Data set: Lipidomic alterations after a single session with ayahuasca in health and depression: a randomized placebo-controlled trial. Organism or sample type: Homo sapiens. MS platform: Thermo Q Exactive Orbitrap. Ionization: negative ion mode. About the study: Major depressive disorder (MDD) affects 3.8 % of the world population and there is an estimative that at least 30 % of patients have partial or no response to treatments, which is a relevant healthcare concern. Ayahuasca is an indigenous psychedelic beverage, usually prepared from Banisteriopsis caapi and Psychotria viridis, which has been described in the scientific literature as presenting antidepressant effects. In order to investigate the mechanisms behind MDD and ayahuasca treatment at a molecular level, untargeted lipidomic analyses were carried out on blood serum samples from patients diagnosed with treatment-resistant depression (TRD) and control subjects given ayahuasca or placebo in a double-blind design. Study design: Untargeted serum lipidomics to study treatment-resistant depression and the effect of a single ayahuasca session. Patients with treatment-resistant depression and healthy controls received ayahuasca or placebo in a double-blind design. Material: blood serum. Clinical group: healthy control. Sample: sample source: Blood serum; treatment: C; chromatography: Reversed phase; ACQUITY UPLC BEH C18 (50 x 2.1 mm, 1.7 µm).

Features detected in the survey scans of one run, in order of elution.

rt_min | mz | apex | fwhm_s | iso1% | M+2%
7.35 | 185.028 | 7.3e4 | 6 | - | -
7.35 | 221.067 | 6.7e4 | 7 | - | -
7.36 | 375.203 | 7.8e4 | 21 | - | -
7.36 | 274.962 | 7.7e4 | 25 | - | -
7.36 | 301.078 | 6.9e4 | 7 | - | -
7.37 | 217.087 | 1.1e5 | 15 | - | -
7.37 | 352.949 | 9.8e4 | 27 | - | -
7.37 | 145.087 | 7.7e4 | 21 | - | -
7.37 | 176.981 | 7.1e4 | 6 | - | -
7.37 | 127.076 | 6.8e4 | 14 | - | -
7.38 | 276.931 | 9.0e4 | 18 | - | -
7.38 | 183.005 | 7.8e4 | 18 | - | -
7.39 | 513.304 | 8.0e4 | 20 | - | -
7.39 | 361.187 | 6.8e4 | 16 | - | -
7.39 | 253.144 | 6.5e4 | 30 | - | -
7.39 | 301.165 | 6.5e4 | 7 | - | -
7.41 | 442.866 | 1.0e5 | 35 | - | -
7.41 | 161.046 | 7.1e4 | 4 | - | -
7.41 | 512.838 | 6.9e4 | 29 | - | -
7.41 | 410.162 | 6.8e4 | 5 | - | -
7.42 | 487.290 | 7.3e4 | 10 | - | -
7.43 | 465.342 | 1.8e5 | 5 | - | -
7.43 | 269.013 | 1.0e5 | 18 | - | -
7.43 | 216.004 | 9.9e4 | 41 | - | -
7.43 | 182.989 | 8.1e4 | 18 | - | -
7.43 | 378.985 | 7.8e4 | 10 | - | -
7.43 | 173.045 | 7.7e4 | 27 | - | -
7.43 | 555.302 | 6.2e4 | 9 | - | -
7.44 | 285.134 | 7.7e4 | 9 | - | -
7.44 | 116.080 | 7.7e4 | 24 | - | -
7.44 | 445.243 | 6.4e4 | 11 | - | -
7.46 | 224.023 | 1.0e5 | 29 | - | -
7.46 | 122.033 | 1.0e5 | 188 | - | -
7.46 | 389.182 | 8.8e4 | 14 | - | -
7.46 | 188.972 | 8.2e4 | 3 | - | -
7.46 | 287.044 | 7.3e4 | 14 | - | -
7.46 | 123.056 | 7.1e4 | 10 | - | -
7.46 | 189.007 | 6.7e4 | 15 | - | -
7.46 | 127.076 | 6.6e4 | 4 | - | -
7.47 | 118.041 | 9.0e4 | 12 | - | -
7.47 | 375.293 | 7.6e4 | 10 | - | -
7.48 | 431.228 | 9.1e4 | 13 | - | -
7.48 | 457.998 | 7.8e4 | 17 | - | -
7.48 | 139.007 | 7.0e4 | 4 | - | -
7.48 | 149.009 | 6.8e4 | 9 | - | -
7.48 | 522.239 | 6.3e4 | 8 | - | -
7.49 | 259.119 | 8.1e4 | 22 | - | -
7.49 | 508.813 | 7.5e4 | 31 | - | -
7.51 | 420.297 | 1.1e5 | 6 | - | -
7.51 | 225.113 | 9.5e4 | 34 | - | -
7.51 | 301.078 | 7.1e4 | 13 | - | -
7.51 | 259.155 | 6.9e4 | 34 | - | -
7.52 | 217.089 | 1.2e5 | 30 | - | -
7.52 | 125.900 | 1.1e5 | 21 | - | -
7.52 | 350.850 | 6.6e4 | 7 | - | -
7.53 | 255.961 | 9.3e4 | 41 | - | -
7.53 | 261.134 | 8.8e4 | 7 | - | -
7.54 | 216.919 | 1.3e5 | 18 | - | -
7.54 | 336.894 | 8.8e4 | 24 | - | -
7.54 | 433.208 | 8.7e4 | 10 | - | -
7.54 | 231.943 | 8.3e4 | 7 | - | -
7.54 | 214.189 | 7.9e4 | 18 | - | -
7.54 | 218.963 | 7.3e4 | 7 | - | -
7.55 | 146.972 | 1.3e5 | 28 | - | -
7.55 | 175.097 | 9.9e4 | 30 | - | -
7.55 | 111.020 | 7.2e4 | 16 | - | -
7.57 | 139.007 | 8.6e4 | 10 | - | -
7.57 | 320.997 | 7.5e4 | 4 | - | -
7.57 | 176.981 | 7.1e4 | 5 | - | -
7.57 | 245.103 | 7.0e4 | 4 | - | -
7.57 | 169.123 | 6.4e4 | 9 | - | -
7.58 | 625.237 | 7.8e4 | 20 | - | -
7.58 | 223.798 | 6.2e4 | 5 | - | -
7.59 | 163.076 | 7.7e4 | 9 | - | -
7.59 | 316.925 | 7.0e4 | 16 | - | -
7.59 | 303.145 | 6.4e4 | 22 | - | -
7.60 | 146.972 | 1.2e5 | 17 | - | -
7.60 | 418.913 | 8.3e4 | 4 | - | -
7.60 | 283.228 | 6.4e4 | 5 | - | -
7.60 | 375.202 | 6.3e4 | 6 | - | -
7.62 | 183.005 | 8.1e4 | 15 | - | -
7.62 | 479.323 | 7.5e4 | 7 | - | -
7.62 | 123.056 | 7.1e4 | 9 | - | -
7.63 | 100.934 | 6.4e4 | 5 | - | -
7.63 | 122.025 | 6.2e4 | 7 | - | -
7.64 | 116.080 | 7.9e4 | 5 | - | -
7.64 | 136.863 | 7.7e4 | 30 | - | -
7.65 | 237.950 | 9.0e4 | 32 | - | -
7.65 | 451.875 | 6.6e4 | 10 | - | -
7.65 | 287.044 | 6.5e4 | 7 | - | -
7.65 | 167.071 | 6.4e4 | 3 | - | -
7.68 | 234.929 | 9.5e4 | 41 | - | -
7.68 | 145.087 | 7.6e4 | 8 | - | -
7.68 | 396.146 | 7.5e4 | 20 | - | -
7.68 | 424.856 | 7.5e4 | 18 | - | -
7.68 | 286.951 | 7.0e4 | 10 | - | -
7.68 | 117.056 | 6.6e4 | 10 | - | -
7.70 | 356.977 | 1.2e5 | 27 | - | -
7.70 | 412.874 | 8.0e4 | 10 | - | -
7.70 | 213.015 | 7.1e4 | 5 | - | -
7.70 | 301.129 | 6.5e4 | 4 | - | -
7.72 | 146.960 | 1.1e5 | 16 | - | -
7.72 | 116.929 | 9.1e4 | 7 | - | -
7.72 | 215.165 | 8.6e4 | 11 | - | -
7.72 | 358.951 | 7.0e4 | 4 | - | -
7.72 | 334.993 | 6.5e4 | 6 | - | -
7.72 | 156.951 | 6.3e4 | 21 | - | -
7.73 | 153.092 | 8.2e4 | 13 | - | -
7.73 | 127.076 | 8.2e4 | 27 | - | -
7.73 | 347.878 | 7.7e4 | 10 | - | -
7.74 | 387.203 | 1.0e5 | 31 | - | -
7.74 | 118.041 | 8.9e4 | 16 | - | -
7.74 | 213.113 | 7.2e4 | 18 | - | -
7.74 | 259.155 | 6.8e4 | 4 | - | -
7.75 | 403.197 | 7.8e4 | 17 | - | -
7.76 | 183.033 | 8.2e4 | 11 | - | -
7.76 | 184.098 | 6.5e4 | 7 | - | -
7.78 | 125.900 | 1.1e5 | 9 | - | -
7.78 | 377.003 | 9.8e4 | 6 | - | -
7.78 | 371.208 | 7.3e4 | 6 | - | -
7.78 | 257.176 | 7.2e4 | 6 | - | -
7.78 | 149.009 | 7.0e4 | 16 | - | -
7.79 | 411.348 | 7.4e4 | 17 | - | -
7.79 | 155.005 | 7.3e4 | 5 | - | -
7.79 | 218.963 | 7.2e4 | 10 | - | -
7.79 | 139.077 | 7.1e4 | 7 | - | -
7.80 | 494.827 | 8.6e4 | 10 | - | -
7.81 | 233.979 | 9.1e4 | 19 | - | -
7.81 | 111.020 | 7.9e4 | 10 | - | -
7.83 | 435.861 | 1.0e5 | 19 | - | -
7.83 | 227.129 | 8.9e4 | 36 | - | -
7.84 | 352.949 | 1.3e5 | 29 | - | -
7.84 | 216.919 | 9.9e4 | 7 | - | -
7.84 | 209.004 | 8.3e4 | 40 | - | -
7.84 | 599.216 | 8.0e4 | 5 | - | -
7.84 | 487.290 | 7.4e4 | 12 | - | -
7.85 | 241.181 | 1.2e5 | 37 | - | -
7.85 | 465.039 | 1.1e5 | 12 | - | -
7.85 | 393.171 | 1.0e5 | 21 | - | -
7.85 | 129.019 | 9.8e4 | 44 | - | -
7.85 | 410.163 | 9.5e4 | 26 | - | -
7.85 | 372.865 | 9.2e4 | 36 | - | -
7.85 | 294.179 | 6.6e4 | 7 | - | -
7.86 | 470.260 | 1.3e5 | 9 | - | -
7.86 | 301.078 | 1.2e5 | 20 | - | -
7.86 | 186.114 | 9.0e4 | 40 | - | -
7.86 | 219.999 | 8.4e4 | 6 | - | -
7.86 | 287.045 | 8.1e4 | 10 | - | -
7.86 | 286.951 | 8.0e4 | 6 | - | -
7.86 | 597.256 | 7.4e4 | 9 | - | -
7.86 | 314.873 | 6.7e4 | 11 | - | -
7.86 | 125.043 | 6.4e4 | 16 | - | -
7.88 | 276.943 | 1.4e5 | 29 | - | -
7.88 | 347.879 | 8.6e4 | 6 | - | -
7.89 | 259.119 | 1.0e5 | 9 | - | -
7.89 | 572.804 | 9.6e4 | 31 | - | -
7.89 | 313.239 | 9.0e4 | 17 | - | -
7.89 | 224.993 | 8.6e4 | 8 | - | -
7.90 | 140.973 | 9.8e4 | 11 | - | -
7.90 | 415.197 | 7.6e4 | 11 | - | -
7.91 | 459.260 | 1.0e5 | 10 | - | -
7.91 | 122.033 | 9.4e4 | 3 | - | -
7.91 | 319.034 | 9.2e4 | 10 | - | -
7.93 | 113.061 | 1.2e5 | 26 | - | -
7.93 | 345.155 | 9.7e4 | 49 | - | -
7.93 | 361.187 | 9.1e4 | 14 | - | -
7.93 | 561.287 | 7.9e4 | 6 | - | -
7.93 | 376.891 | 7.9e4 | 10 | - | -
7.93 | 425.053 | 6.7e4 | 9 | - | -
7.94 | 300.081 | 1.6e5 | 35 | - | -
7.94 | 257.103 | 1.0e5 | 41 | - | -
7.94 | 245.103 | 9.8e4 | 27 | - | -
7.94 | 343.176 | 9.4e4 | 17 | - | -
7.94 | 253.144 | 7.7e4 | 14 | - | -
7.94 | 484.264 | 7.6e4 | 8 | - | -
7.95 | 255.124 | 1.3e5 | 25 | - | -
7.95 | 182.988 | 8.8e4 | 16 | - | -
7.96 | 171.066 | 9.2e4 | 7 | - | -
7.96 | 155.005 | 8.0e4 | 8 | - | -
7.96 | 249.150 | 6.3e4 | 7 | - | -
7.97 | 351.221 | 1.7e5 | 16 | - | -
7.97 | 327.254 | 1.1e5 | 29 | - | -
7.97 | 371.208 | 8.1e4 | 12 | - | -
7.97 | 116.080 | 8.0e4 | 8 | - | -
7.99 | 474.853 | 1.4e5 | 22 | - | -
7.99 | 563.279 | 1.0e5 | 10 | - | -
7.99 | 487.209 | 8.3e4 | 6 | - | -
7.99 | 165.041 | 8.1e4 | 4 | - | -
7.99 | 452.073 | 7.6e4 | 16 | - | -
7.99 | 496.889 | 6.6e4 | 7 | - | -
8.00 | 202.030 | 1.5e5 | 11 | - | -
8.00 | 333.155 | 1.3e5 | 20 | - | -
8.00 | 209.004 | 1.1e5 | 6 | - | -
8.00 | 131.061 | 9.6e4 | 15 | - | -
8.00 | 389.182 | 9.6e4 | 36 | - | -
8.00 | 229.045 | 8.9e4 | 34 | - | -
8.00 | 172.962 | 8.7e4 | 6 | - | -
8.00 | 390.296 | 8.0e4 | 8 | - | -
8.01 | 465.567 | 1.5e5 | 8 | - | -
8.01 | 169.017 | 1.2e5 | 31 | - | -
8.01 | 259.155 | 1.1e5 | 16 | - | -
8.01 | 229.144 | 1.1e5 | 53 | - | -
8.01 | 466.265 | 8.5e4 | 9 | - | -
8.01 | 681.578 | 7.7e4 | 3 | - | -
8.02 | 227.092 | 1.1e5 | 14 | - | -
8.02 | 186.113 | 9.9e4 | 7 | - | -
8.02 | 359.208 | 9.8e4 | 23 | - | -
8.02 | 479.287 | 8.5e4 | 5 | - | -
8.04 | 187.134 | 1.0e5 | 10 | - | -
8.04 | 475.254 | 7.4e4 | 5 | - | -
8.04 | 283.155 | 6.7e4 | 7 | - | -
8.05 | 379.252 | 2.7e5 | 19 | - | -
8.05 | 373.186 | 1.6e5 | 31 | - | -
8.05 | 731.477 | 1.2e5 | 4 | - | -
8.05 | 118.041 | 1.2e5 | 13 | - | -
8.05 | 341.196 | 1.1e5 | 22 | - | -
8.05 | 140.913 | 9.7e4 | 6 | - | -
8.05 | 227.129 | 9.3e4 | 10 | - | -
8.05 | 846.615 | 8.6e4 | 15 | - | -
8.05 | 168.030 | 8.6e4 | 6 | - | -
8.06 | 548.258 | 3.1e5 | 52 | - | -
8.06 | 141.011 | 2.6e5 | 52 | - | -
8.06 | 216.004 | 1.1e5 | 7 | - | -
8.06 | 390.914 | 1.1e5 | 7 | - | -
8.06 | 225.113 | 1.0e5 | 21 | - | -
8.06 | 597.256 | 1.0e5 | 6 | - | -
8.06 | 641.261 | 9.5e4 | 3 | - | -
8.06 | 159.976 | 7.9e4 | 9 | - | -
8.07 | 624.236 | 2.7e5 | 29 | - | -
8.07 | 599.215 | 1.4e5 | 12 | - | -
8.07 | 257.240 | 1.2e5 | 27 | - | -
8.07 | 159.102 | 9.3e4 | 10 | - | -
8.09 | 845.611 | 3.0e5 | 55 | - | -
8.09 | 301.165 | 1.1e5 | 15 | - | -
8.09 | 598.220 | 1.1e5 | 17 | - | -
8.09 | 403.233 | 8.5e4 | 10 | - | -
8.10 | 445.243 | 1.3e5 | 31 | - | -
8.10 | 112.002 | 1.2e5 | 8 | - | -
8.10 | 312.298 | 1.0e5 | 5 | - | -
8.10 | 155.108 | 9.5e4 | 12 | - | -
8.10 | 347.171 | 9.2e4 | 5 | - | -
8.10 | 378.059 | 7.1e4 | 18 | - | -
8.10 | 234.976 | 7.0e4 | 8 | - | -
8.11 | 685.600 | 1.9e5 | 18 | - | -
8.11 | 178.095 | 1.3e5 | 12 | - | -
8.11 | 348.876 | 1.2e5 | 4 | - | -
8.11 | 217.087 | 1.0e5 | 38 | - | -
8.11 | 468.009 | 7.4e4 | 8 | - | -
8.12 | 687.572 | 2.6e5 | 14 | - | -
8.12 | 217.014 | 2.4e5 | 12 | - | -
8.12 | 407.187 | 1.4e5 | 22 | - | -
8.12 | 255.949 | 1.3e5 | 7 | - | -
8.12 | 549.259 | 1.3e5 | 24 | - | -
8.12 | 466.576 | 1.0e5 | 13 | - | -
8.12 | 408.869 | 9.2e4 | 9 | - | -
8.13 | 567.224 | 3.1e5 | 34 | - | -
8.13 | 302.999 | 1.3e5 | 9 | - | -
8.13 | 287.045 | 1.3e5 | 9 | - | -
8.13 | 298.247 | 1.1e5 | 5 | - | -
8.15 | 377.003 | 1.5e5 | 7 | - | -
8.15 | 332.884 | 9.4e4 | 10 | - | -
8.15 | 517.301 | 8.9e4 | 13 | - | -
8.16 | 357.192 | 1.6e5 | 15 | - | -
8.16 | 425.053 | 1.3e5 | 10 | - | -
8.16 | 371.170 | 1.2e5 | 36 | - | -
8.16 | 241.145 | 1.2e5 | 51 | - | -
8.16 | 429.212 | 1.1e5 | 6 | - | -
8.16 | 116.080 | 1.0e5 | 9 | - | -
8.16 | 471.261 | 8.6e4 | 11 | - | -
8.16 | 289.129 | 8.5e4 | 7 | - | -
8.17 | 141.011 | 3.0e5 | 8 | - | -
8.17 | 387.203 | 1.4e5 | 10 | - | -
8.17 | 569.222 | 1.4e5 | 27 | - | -
8.17 | 246.994 | 1.3e5 | 22 | - | -
8.17 | 431.228 | 1.2e5 | 41 | - | -
8.17 | 568.226 | 1.1e5 | 24 | - | -
8.17 | 175.098 | 9.6e4 | 5 | - | -
8.18 | 137.027 | 3.7e5 | 35 | - | -
8.18 | 242.221 | 3.4e5 | 48 | - | -
8.18 | 597.218 | 2.3e5 | 45 | - | -
8.18 | 280.236 | 1.8e5 | 36 | - | -
8.18 | 215.129 | 1.6e5 | 51 | - | -
8.18 | 168.020 | 1.5e5 | 10 | - | -
8.18 | 625.237 | 1.4e5 | 24 | - | -
8.18 | 418.914 | 1.1e5 | 32 | - | -
8.18 | 158.989 | 7.7e4 | 7 | - | -
8.19 | 227.129 | 1.4e5 | 25 | - | -
8.19 | 201.077 | 1.2e5 | 53 | - | -
8.19 | 306.027 | 8.1e4 | 8 | - | -
8.21 | 300.263 | 1.7e5 | 26 | - | -
8.22 | 446.260 | 1.6e5 | 12 | - | -
8.22 | 681.578 | 1.5e5 | 12 | - | -
8.22 | 466.265 | 1.5e5 | 4 | - | -
8.22 | 401.181 | 1.1e5 | 11 | - | -
8.22 | 448.291 | 1.0e5 | 10 | - | -
8.23 | 445.267 | 2.3e5 | 3 | - | -
8.23 | 313.165 | 2.3e5 | 41 | - | -
8.23 | 248.080 | 1.9e5 | 22 | - | -
8.23 | 843.588 | 1.6e5 | 26 | - | -
8.23 | 625.287 | 1.6e5 | 23 | - | -
8.23 | 112.002 | 1.2e5 | 7 | - | -
8.23 | 213.015 | 1.2e5 | 20 | - | -
8.23 | 375.166 | 1.2e5 | 32 | - | -
8.23 | 224.023 | 1.1e5 | 8 | - | -
8.23 | 390.296 | 1.1e5 | 4 | - | -
8.24 | 778.587 | 2.3e5 | 33 | - | -
8.24 | 126.905 | 2.2e5 | 89 | - | -
8.24 | 509.359 | 1.8e5 | 13 | - | -
8.24 | 397.332 | 1.6e5 | 17 | - | -
8.24 | 588.306 | 1.6e5 | 16 | - | -
8.24 | 532.286 | 1.5e5 | 15 | - | -
8.24 | 633.493 | 1.5e5 | 7 | - | -
8.24 | 159.976 | 1.5e5 | 11 | - | -
8.24 | 127.040 | 1.4e5 | 56 | - | -
8.24 | 134.865 | 1.2e5 | 9 | - | -
8.24 | 216.004 | 1.1e5 | 6 | - | -
8.26 | 359.208 | 1.4e5 | 10 | - | -
8.26 | 173.045 | 1.4e5 | 35 | - | -
8.26 | 117.072 | 8.7e4 | 12 | - | -
8.27 | 217.013 | 2.7e5 | 22 | - | -
8.27 | 793.568 | 1.5e5 | 7 | - | -
8.27 | 312.299 | 1.1e5 | 4 | - | -
8.27 | 529.270 | 1.0e5 | 7 | - | -
8.28 | 595.275 | 1.6e5 | 10 | - | -
8.28 | 141.024 | 1.4e5 | 170 | - | -
8.28 | 717.463 | 1.3e5 | 7 | - | -
8.28 | 433.317 | 1.1e5 | 4 | - | -
8.28 | 165.041 | 8.8e4 | 5 | - | -
8.29 | 465.042 | 3.9e5 | 12 | - | -
8.29 | 216.994 | 3.1e5 | 5 | - | -
8.29 | 116.928 | 1.6e5 | 17 | - | -
8.29 | 440.250 | 1.3e5 | 3 | - | -
8.29 | 495.317 | 1.3e5 | 9 | - | -
8.29 | 141.092 | 1.2e5 | 4 | - | -
8.30 | 141.011 | 3.3e5 | 15 | - | -
8.30 | 202.029 | 2.3e5 | 10 | - | -
8.30 | 369.301 | 2.2e5 | 24 | - | -
8.30 | 331.176 | 1.9e5 | 26 | - | -
8.30 | 187.098 | 1.8e5 | 51 | - | -
8.30 | 323.220 | 1.5e5 | 23 | - | -
8.30 | 229.108 | 1.5e5 | 26 | - | -
8.30 | 694.247 | 1.3e5 | 4 | - | -
8.30 | 470.314 | 1.3e5 | 6 | - | -
8.30 | 473.282 | 1.3e5 | 4 | - | -
8.32 | 465.580 | 3.4e5 | 23 | - | -
8.32 | 253.217 | 2.5e5 | 25 | - | -
8.32 | 438.278 | 2.0e5 | 22 | - | -
8.32 | 201.077 | 1.9e5 | 23 | - | -
8.32 | 315.928 | 1.7e5 | 6 | - | -
8.32 | 257.103 | 1.7e5 | 33 | - | -
8.32 | 317.197 | 1.6e5 | 8 | - | -
8.33 | 199.045 | 2.1e5 | 33 | - | -
8.33 | 525.309 | 1.7e5 | 10 | - | -
8.33 | 485.213 | 1.4e5 | 16 | - | -
8.33 | 599.215 | 1.4e5 | 12 | - | -
8.33 | 312.899 | 1.1e5 | 4 | - | -
8.34 | 140.913 | 1.3e5 | 9 | - | -
8.34 | 252.979 | 1.0e5 | 9 | - | -
8.35 | 466.433 | 2.0e5 | 20 | - | -
8.35 | 213.015 | 1.9e5 | 4 | - | -
8.35 | 763.587 | 1.7e5 | 24 | - | -
8.35 | 543.321 | 1.4e5 | 16 | - | -
8.35 | 375.894 | 1.3e5 | 4 | - | -
8.35 | 347.171 | 9.8e4 | 7 | - | -
8.36 | 122.033 | 1.3e5 | 12 | - | -
8.36 | 217.108 | 1.3e5 | 38 | - | -
8.36 | 137.024 | 1.2e5 | 8 | - | -
8.36 | 264.946 | 1.1e5 | 9 | - | -
8.38 | 537.487 | 2.6e5 | 28 | - | -
8.38 | 414.887 | 2.4e5 | 57 | - | -
8.38 | 842.590 | 2.1e5 | 23 | - | -
8.38 | 841.579 | 1.4e5 | 8 | - | -
8.38 | 287.044 | 1.3e5 | 9 | - | -
8.38 | 442.979 | 1.2e5 | 11 | - | -
8.38 | 390.914 | 1.0e5 | 9 | - | -
8.39 | 855.592 | 2.0e5 | 12 | - | -
8.39 | 113.061 | 1.7e5 | 19 | - | -
8.39 | 200.174 | 1.7e5 | 31 | - | -
8.39 | 271.228 | 1.5e5 | 39 | - | -
8.39 | 433.316 | 1.4e5 | 6 | - | -
8.39 | 327.254 | 1.4e5 | 14 | - | -
8.39 | 415.198 | 1.4e5 | 9 | - | -
8.39 | 229.044 | 8.7e4 | 6 | - | -
8.40 | 314.981 | 1.9e5 | 7 | - | -
8.40 | 565.267 | 1.9e5 | 22 | - | -
8.40 | 283.191 | 1.7e5 | 15 | - | -
8.40 | 411.348 | 1.4e5 | 36 | - | -
8.40 | 358.946 | 1.4e5 | 20 | - | -
8.40 | 287.911 | 1.2e5 | 6 | - | -
8.40 | 248.080 | 1.1e5 | 4 | - | -
8.41 | 216.992 | 3.8e5 | 11 | - | -
8.41 | 173.082 | 1.8e5 | 11 | - | -
8.41 | 203.029 | 1.7e5 | 5 | - | -
8.41 | 495.442 | 1.6e5 | 7 | - | -
8.41 | 586.334 | 1.3e5 | 9 | - | -
8.41 | 392.905 | 1.3e5 | 5 | - | -
8.42 | 691.560 | 2.2e5 | 22 | - | -
8.42 | 535.472 | 1.8e5 | 12 | - | -
8.42 | 671.295 | 1.6e5 | 7 | - | -
8.42 | 341.196 | 1.3e5 | 8 | - | -
